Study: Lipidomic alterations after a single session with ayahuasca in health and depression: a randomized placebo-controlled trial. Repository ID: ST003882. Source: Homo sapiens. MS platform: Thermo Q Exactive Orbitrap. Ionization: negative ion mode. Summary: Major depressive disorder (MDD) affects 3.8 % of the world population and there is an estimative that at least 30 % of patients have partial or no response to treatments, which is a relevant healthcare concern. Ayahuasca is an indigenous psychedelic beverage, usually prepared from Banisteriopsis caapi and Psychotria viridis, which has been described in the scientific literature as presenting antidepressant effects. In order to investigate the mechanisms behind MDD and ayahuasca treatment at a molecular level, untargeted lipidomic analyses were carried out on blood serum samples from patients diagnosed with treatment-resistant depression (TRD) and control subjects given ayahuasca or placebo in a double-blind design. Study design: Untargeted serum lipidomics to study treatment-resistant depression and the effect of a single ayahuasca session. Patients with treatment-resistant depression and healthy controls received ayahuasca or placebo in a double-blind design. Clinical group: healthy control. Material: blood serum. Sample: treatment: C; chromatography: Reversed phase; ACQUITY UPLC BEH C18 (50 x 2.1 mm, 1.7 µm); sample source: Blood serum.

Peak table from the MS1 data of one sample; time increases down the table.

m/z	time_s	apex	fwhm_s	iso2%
681.302	608	1.8e5	4	-
283.192	608	1.8e5	11	-
375.166	608	1.6e5	19	-
287.114	608	1.3e5	9	-
359.084	608	1.1e5	7	-
141.092	608	1.0e5	11	-
828.282	609	2.0e5	10	-
415.234	609	2.0e5	11	-
537.677	609	1.3e5	7	-
270.252	609	1.3e5	5	-
461.240	610	1.8e5	6	-
490.251	610	1.3e5	6	-
305.161	610	1.3e5	15	-
217.013	611	3.0e5	7	-
829.284	611	1.8e5	6	-
300.263	611	1.6e5	5	-
825.308	611	1.6e5	9	-
327.254	611	1.5e5	5	-
766.288	611	3.0e5	13	-
345.156	611	2.0e5	18	-
401.218	611	2.0e5	25	-
357.192	611	1.8e5	17	-
361.187	611	1.7e5	11	-
486.310	611	1.6e5	28	-
353.929	611	1.6e5	11	-
621.583	612	2.3e5	16	-
611.365	612	2.1e5	9	-
168.020	612	1.8e5	68	-
819.313	612	1.7e5	11	-
403.197	612	1.7e5	9	-
201.077	612	1.7e5	38	-
644.357	612	1.7e5	10	-
180.067	612	1.6e5	4	-
445.244	612	1.5e5	12	-
435.861	612	9.9e4	6	-
484.313	613	3.7e5	26	-
234.158	613	1.9e5	86	-
186.114	613	1.4e5	6	-
767.286	613	1.9e5	20	-
659.550	613	1.6e5	6	-
351.221	613	1.4e5	6	-
209.969	613	1.4e5	5	-
665.609	613	1.3e5	5	-
213.026	614	3.3e5	58	-
353.343	614	1.8e5	8	-
168.030	614	1.5e5	5	-
259.155	614	1.2e5	6	-
217.014	615	3.6e5	6	-
778.588	615	2.1e5	6	-
711.304	615	2.1e5	6	-
389.182	615	1.6e5	5	-
194.989	615	1.4e5	5	-
155.108	615	1.4e5	19	-
319.034	616	2.1e5	29	-
378.985	616	1.8e5	6	-
301.166	616	1.8e5	21	-
475.255	616	1.7e5	17	-
275.026	616	1.7e5	4	-
537.381	616	3.0e5	6	-
192.140	616	2.4e5	18	-
465.335	616	2.3e5	11	-
402.000	616	1.8e5	8	-
538.392	616	1.7e5	9	-
363.043	616	1.6e5	14	-
217.108	616	1.5e5	11	-
465.575	616	1.5e5	4	-
257.140	617	2.4e5	26	-
661.526	617	2.1e5	18	-
531.285	617	1.9e5	9	-
572.804	617	1.8e5	6	-
346.879	617	1.8e5	11	-
459.261	617	1.7e5	22	-
209.067	617	1.5e5	6	-
373.011	618	1.5e5	6	-
229.045	618	1.4e5	7	-
537.390	618	3.8e5	22	-
187.098	618	2.8e5	6	-
435.861	618	2.7e5	17	-
725.285	618	2.5e5	4	-
203.983	618	2.1e5	12	-
562.290	618	1.6e5	6	-
423.421	620	3.7e5	24	-
287.045	621	2.4e5	24	-
389.077	621	3.3e5	41	-
331.176	621	2.5e5	9	-
431.030	621	2.4e5	19	-
468.837	621	2.3e5	9	-
297.008	621	1.9e5	7	-
216.995	622	3.8e5	10	-
512.856	622	2.9e5	15	-
397.931	622	2.3e5	6	-
200.945	622	2.3e5	28	-
376.892	622	2.2e5	9	-
224.993	622	2.0e5	4	-
333.156	622	1.9e5	10	-
299.150	622	1.8e5	32	-
135.045	622	1.7e5	4	-
178.124	622	1.7e5	7	-
202.997	623	2.5e5	37	-
209.004	623	3.4e5	40	-
973.784	623	2.6e5	5	-
228.205	623	2.3e5	27	-
689.309	623	2.1e5	18	-
141.053	623	2.1e5	14	-
156.001	624	3.2e5	41	-
375.294	624	3.2e5	21	-
769.317	624	3.0e5	14	-
382.915	624	2.5e5	11	-
369.301	624	2.4e5	9	-
431.229	624	2.2e5	14	-
464.016	624	2.1e5	14	-
377.004	624	2.1e5	7	-
287.912	624	2.1e5	17	-
617.268	624	1.9e5	7	-
380.033	625	3.9e5	40	-
228.045	625	2.5e5	18	-
695.631	625	2.4e5	7	-
357.192	625	2.3e5	14	-
269.013	625	2.2e5	29	-
416.976	625	2.2e5	18	-
420.917	625	2.2e5	8	-
257.103	625	2.2e5	22	-
364.889	625	1.9e5	7	-
343.176	625	1.8e5	5	-
375.203	625	1.6e5	12	-
168.020	625	1.6e5	7	-
670.575	625	1.4e5	5	-
643.356	626	3.9e5	29	-
968.823	626	3.8e5	9	-
312.899	626	3.3e5	41	-
548.315	626	2.2e5	8	-
677.290	626	2.2e5	5	-
547.261	626	2.0e5	3	-
229.108	626	1.9e5	4	-
144.111	626	1.7e5	10	-
314.916	626	3.6e5	30	-
300.912	626	2.6e5	19	-
592.575	627	3.8e5	16	-
765.341	627	3.6e5	24	-
661.348	627	3.2e5	12	-
243.124	627	2.3e5	28	-
625.288	627	1.7e5	6	-
314.874	628	3.0e5	24	-
311.296	628	3.0e5	20	-
254.907	628	2.8e5	27	-
491.246	628	2.6e5	11	-
639.265	628	2.0e5	5	-
480.326	628	3.7e5	33	-
572.823	628	3.2e5	10	-
316.925	628	2.7e5	23	-
767.286	628	2.5e5	13	-
216.004	628	2.2e5	25	-
259.155	628	1.9e5	13	-
572.877	629	3.7e5	34	-
925.630	629	2.4e5	11	-
313.931	629	2.3e5	20	-
325.312	629	2.1e5	23	-
663.630	630	3.8e5	13	-
428.916	630	3.7e5	51	-
336.952	630	3.5e5	42	-
304.964	630	3.1e5	23	-
557.300	630	2.9e5	14	-
203.030	630	2.8e5	24	-
538.306	630	2.6e5	16	-
234.158	630	2.3e5	6	-
330.947	630	2.2e5	33	-
469.311	630	1.9e5	27	-
371.171	630	1.7e5	3	-
328.885	631	3.1e5	43	-
689.558	631	3.1e5	21	-
733.566	631	2.8e5	19	-
364.889	631	2.5e5	8	-
301.011	631	2.5e5	31	-
437.026	631	2.4e5	31	-
199.098	631	2.3e5	9	-
693.248	631	1.9e5	6	-
512.856	631	3.5e5	24	-
676.293	631	3.5e5	41	-
350.850	631	3.3e5	40	-
209.934	631	2.7e5	32	-
332.884	631	2.7e5	26	-
195.933	631	2.5e5	11	-
168.914	631	2.2e5	7	-
762.600	631	2.1e5	9	-
360.017	631	2.1e5	10	-
124.849	631	1.8e5	8	-
440.950	632	3.0e5	43	-
376.892	632	2.9e5	16	-
621.002	632	2.7e5	14	-
334.939	632	2.6e5	16	-
151.040	632	2.5e5	6	-
252.979	632	2.4e5	13	-
203.983	632	2.4e5	8	-
301.078	632	2.3e5	8	-
711.343	632	2.2e5	19	-
396.877	633	3.7e5	33	-
537.381	633	3.5e5	11	-
597.218	633	2.7e5	20	-
276.932	633	2.0e5	6	-
442.980	633	3.4e5	34	-
